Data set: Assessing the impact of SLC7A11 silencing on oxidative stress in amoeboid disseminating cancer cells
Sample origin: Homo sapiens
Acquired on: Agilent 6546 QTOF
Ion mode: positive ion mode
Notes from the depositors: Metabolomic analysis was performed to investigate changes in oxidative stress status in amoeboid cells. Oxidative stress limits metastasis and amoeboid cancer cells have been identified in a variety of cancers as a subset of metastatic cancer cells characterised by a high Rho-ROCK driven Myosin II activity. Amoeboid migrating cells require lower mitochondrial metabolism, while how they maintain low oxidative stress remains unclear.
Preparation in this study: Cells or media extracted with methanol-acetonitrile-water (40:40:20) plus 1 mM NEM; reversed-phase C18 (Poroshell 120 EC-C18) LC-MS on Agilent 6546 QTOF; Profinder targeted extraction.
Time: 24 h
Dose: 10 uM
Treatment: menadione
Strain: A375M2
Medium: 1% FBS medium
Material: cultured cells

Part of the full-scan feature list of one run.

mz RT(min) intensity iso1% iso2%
107.048 6.31 1.5e4 - -
396.889 6.31 6.1e3 - -
396.882 6.32 6.4e3 - -
412.877 6.32 5.1e3 - -
137.078 6.34 2.7e4 - -
124.047 6.34 1.5e4 - -
204.062 6.34 1.1e4 18 -
121.064 6.36 2.4e4 - -
109.064 6.36 8.9e3 - -
103.053 6.37 1.2e4 - -
395.990 6.37 8.1e3 22 -
396.895 6.39 8.1e3 - -
120.052 6.41 1.1e4 - -
418.870 6.41 5.6e3 - -
137.059 6.42 1.1e4 - -
252.864 6.42 6.3e3 - -
922.003 6.42 5.7e3 - -
242.915 6.46 1.3e4 - -
237.083 6.47 1.0e4 17 -
414.839 6.54 6.8e3 - -
245.049 6.56 1.0e4 - -
414.995 6.57 1.4e4 19 -
209.100 6.57 1.3e4 - -
102.054 6.57 8.3e3 - -
436.976 6.57 6.3e3 - -
452.943 6.57 5.8e3 - -
226.127 6.57 5.5e3 - -
201.086 6.59 2.5e4 11 -
129.138 6.59 7.0e3 - -
223.078 6.59 5.2e3 - -
214.927 6.61 1.6e4 - -
328.269 6.61 9.5e3 - -
239.032 6.61 6.2e3 - -
202.923 6.64 1.1e4 - -
410.816 6.69 7.0e3 - -
632.786 6.72 5.1e3 - -
363.091 6.74 9.9e3 22 -
341.109 6.77 5.2e3 - -
126.936 6.81 1.1e4 - -
110.008 6.81 6.7e3 - -
